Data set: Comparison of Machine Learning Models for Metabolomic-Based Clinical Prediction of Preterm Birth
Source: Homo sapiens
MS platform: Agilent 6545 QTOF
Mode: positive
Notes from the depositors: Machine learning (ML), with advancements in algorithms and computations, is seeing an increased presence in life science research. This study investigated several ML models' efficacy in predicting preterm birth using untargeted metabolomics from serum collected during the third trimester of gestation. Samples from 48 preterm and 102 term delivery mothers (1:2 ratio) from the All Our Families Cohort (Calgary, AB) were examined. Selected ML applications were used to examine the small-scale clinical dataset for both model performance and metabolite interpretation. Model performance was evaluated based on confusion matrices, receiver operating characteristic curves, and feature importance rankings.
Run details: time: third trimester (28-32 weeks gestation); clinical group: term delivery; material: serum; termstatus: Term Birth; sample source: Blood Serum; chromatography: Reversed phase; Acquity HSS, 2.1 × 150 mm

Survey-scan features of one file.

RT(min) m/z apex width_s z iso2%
6.80 123.080 7.5e2 13 - -
6.81 112.059 8.0e2 3 - -
6.81 178.123 5.8e2 6 - -
6.82 426.249 1.6e3 10 2 -
6.82 210.146 8.6e2 4 - -
6.82 267.119 8.1e2 4 - -
6.82 425.212 6.2e2 7 - -
6.82 277.104 2.0e3 3 - -
6.82 126.549 1.4e3 4 - -
6.82 249.145 1.3e3 6 - -
6.82 345.187 6.2e2 5 - -
6.83 217.080 1.2e3 4 - -
6.83 155.106 7.6e2 5 - -
6.83 211.596 1.1e3 5 2 -
6.83 164.077 7.0e2 4 - -
6.83 463.285 7.0e2 8 - -
6.84 292.189 1.8e3 5 1 -
6.85 448.263 1.4e3 8 2 -
6.85 271.189 7.9e2 3 - -
6.86 557.218 1.8e3 3 1 -
6.86 219.174 6.3e2 4 - -
6.87 277.140 1.5e3 5 - -
6.87 205.120 8.1e2 7 - -
6.88 242.175 6.4e2 4 - -
6.88 128.951 1.9e3 85 - -
6.88 470.276 1.1e3 9 - -
6.88 389.213 8.2e2 7 - -
6.89 264.157 2.3e3 4 - -
6.89 263.161 1.4e3 5 - -
6.89 492.289 9.2e2 9 2 -
6.89 158.003 6.3e2 91 - -
6.90 337.124 2.9e3 3 1 -
6.90 487.213 1.5e3 3 1 -
6.90 293.171 8.0e2 12 - -
6.91 601.245 2.8e3 4 1 -
6.91 301.197 8.9e2 7 - -
6.91 473.234 1.0e3 3 - -
6.91 457.166 6.4e2 4 - -
6.92 195.137 1.4e3 6 - -
6.92 271.151 1.1e3 4 - -
6.92 125.096 1.8e3 4 - -
6.92 112.036 1.5e3 4 - -
6.92 142.056 1.3e3 3 - -
6.92 282.100 1.1e3 4 - -
6.92 153.091 1.1e3 3 - -
6.92 433.239 8.5e2 7 - -
6.92 302.044 8.1e2 4 - -
6.92 355.171 6.5e2 5 - -
6.92 411.227 6.0e2 10 - -
6.92 326.051 5.8e2 5 - -
6.93 132.549 2.6e3 4 - -
6.93 222.101 2.2e3 3 2 -
6.93 449.210 2.2e3 3 1 -
6.93 203.127 9.5e2 3 - -
6.93 287.080 9.5e2 4 - -
6.93 514.302 6.9e2 9 2 -
6.93 157.122 1.5e3 4 - -
6.93 135.080 1.4e3 4 - -
6.93 107.086 8.9e2 4 - -
6.93 323.146 7.5e2 10 - -
6.93 230.174 6.4e2 6 - -
6.94 198.185 7.1e2 4 - -
6.94 288.154 6.4e2 3 - -
6.95 209.117 2.4e3 4 1 -
6.95 645.271 1.6e3 4 - -
6.95 241.119 1.3e3 3 - -
6.96 251.161 1.9e3 12 - -
6.96 423.197 1.4e3 5 1 -
6.96 223.094 8.0e2 4 - -
6.96 158.153 1.2e3 3 - -
6.96 283.114 8.2e2 4 - -
6.97 137.523 1.9e3 4 - -
6.97 117.009 6.4e2 4 - -
6.97 328.246 6.1e2 4 - -
6.97 279.038 2.0e3 4 - -
6.98 193.120 2.6e3 7 1 -
6.99 84.960 1.9e3 91 - -
7.00 337.161 2.1e3 8 1 -
7.00 689.297 1.2e3 4 1 -
7.01 265.103 3.0e3 3 1 -
7.01 209.151 6.7e2 3 - -
7.02 295.114 1.2e3 4 - -
7.02 237.109 3.3e3 4 - -
7.02 169.086 8.1e2 10 - -
7.04 186.148 3.5e3 4 1 -
7.04 173.165 7.6e2 4 - -
7.04 337.197 6.6e2 4 - -
7.04 483.254 1.2e3 4 1 -
7.04 535.343 1.2e3 9 - -
7.04 283.150 7.0e2 5 - -
7.05 447.291 7.3e2 6 - -
7.06 236.161 3.2e3 9 1 -
7.06 233.114 1.5e3 5 - -
7.06 491.317 6.4e2 9 - -
7.07 292.151 2.7e3 4 - -
7.07 421.181 1.3e3 4 - -
7.07 119.086 7.9e2 4 - -
7.07 91.007 7.3e2 15 - -
7.07 292.189 6.4e2 4 - -
7.08 623.395 1.9e3 9 - -
7.08 579.369 1.6e3 9 - -
7.08 189.022 1.3e3 4 - -
7.08 235.027 9.6e2 4 - -
7.08 331.150 3.4e3 3 1 -
7.08 230.048 1.2e3 4 - -
7.08 223.130 9.6e2 5 - -
7.08 291.018 7.6e2 3 - -
7.08 236.065 6.5e2 3 - -
7.09 279.156 3.3e3 4 1 -
7.09 221.114 9.9e2 6 - -
7.09 274.236 7.7e2 4 - -
7.09 151.075 7.0e2 4 - -
7.09 253.104 2.2e3 4 - -
7.09 667.422 1.9e3 9 - -
7.09 101.950 1.6e3 79 - -
7.09 142.976 1.1e3 71 - -
7.09 133.065 1.1e3 4 - -
7.10 315.176 3.1e3 3 1 -
7.11 211.093 6.7e2 6 - -
7.11 291.119 6.5e2 7 - -
7.11 407.202 7.1e2 4 - -
7.11 585.268 6.6e2 3 - -
7.12 711.448 1.4e3 9 - -
7.12 327.176 7.6e2 4 - -
7.12 668.425 6.2e2 9 - -
7.12 367.218 1.5e3 10 - -
7.12 624.398 6.0e2 10 - -
7.13 422.214 6.2e2 4 - -
7.14 341.192 2.2e3 4 1 -
7.14 186.956 1.1e3 72 - -
7.14 367.720 5.8e2 9 - -
7.14 389.232 2.3e3 8 2 -
7.15 433.258 2.0e3 9 1 -
7.15 466.239 1.6e3 4 1 -
7.15 309.129 1.2e3 4 - -
7.16 411.244 2.3e3 10 2 -
7.16 142.041 9.8e2 3 - -
7.16 117.069 9.1e2 4 - -
7.16 455.772 9.0e2 9 2 -
7.16 121.528 8.1e2 3 - -
7.17 163.075 3.5e3 5 - -
7.17 209.114 2.8e3 4 1 -
7.17 145.065 1.6e3 4 - -
7.17 205.119 1.4e3 4 - -
7.17 755.474 8.8e2 8 1 -
7.17 254.247 5.8e2 4 - -
7.18 320.182 1.6e3 4 - -
7.18 381.187 1.2e3 4 - -
7.18 433.759 1.2e3 9 - -
7.18 329.102 6.5e2 4 - -
7.18 398.108 6.2e2 4 - -
7.18 313.132 3.5e3 3 1 -
7.18 571.343 3.0e3 2 1 -
7.18 593.325 2.2e3 2 1 -
7.18 227.059 2.1e3 4 - -
7.18 158.153 1.6e3 4 - -
7.18 587.308 7.8e2 2 - -
7.18 171.101 7.8e2 4 - -
7.19 301.197 2.2e3 9 1 -
7.19 294.158 1.5e3 3 2 -
7.19 359.136 1.4e3 4 - -
7.19 382.143 1.3e3 3 - -
7.19 239.163 1.0e3 3 - -
7.19 328.095 7.5e2 3 - -
7.19 125.095 7.2e2 4 - -
7.19 376.126 6.5e2 4 - -
7.19 477.284 1.6e3 9 2 -
7.19 499.798 7.3e2 9 - -
7.20 455.270 2.0e3 9 - -
7.20 373.218 7.8e2 6 - -
7.20 324.213 8.3e2 4 - -
7.20 626.351 5.9e2 4 - -
7.22 353.192 8.1e2 5 - -
7.23 488.298 1.0e3 4 1 -
7.23 223.096 9.2e2 3 - -
7.23 543.323 8.4e2 10 - -
7.23 466.313 8.2e2 3 - -
7.23 499.296 1.5e3 10 - -
7.23 330.263 1.1e3 3 - -
7.23 181.085 8.7e2 4 - -
7.24 521.310 1.1e3 9 - -
7.24 309.166 2.9e3 4 1 -
7.24 266.145 2.1e3 4 2 -
7.24 391.207 1.1e3 5 1 -
7.24 291.155 7.8e2 21 - -
7.24 313.161 7.4e2 4 - -
7.25 455.187 2.6e3 3 1 -
7.25 339.176 1.9e3 5 1 -
7.25 217.119 1.1e3 4 - -
7.25 175.080 9.1e2 6 - -
7.25 521.261 1.9e3 3 1 -
7.25 170.083 1.5e3 4 - -
7.25 239.132 1.2e3 3 - -
7.25 230.144 1.1e3 3 2 -
7.25 490.220 1.1e3 3 - -
7.25 233.114 8.9e2 5 - -
7.25 248.117 7.1e2 2 - -
7.26 172.028 3.9e3 4 - -
7.26 150.072 2.4e3 4 - -
7.26 345.223 2.4e3 11 1 -
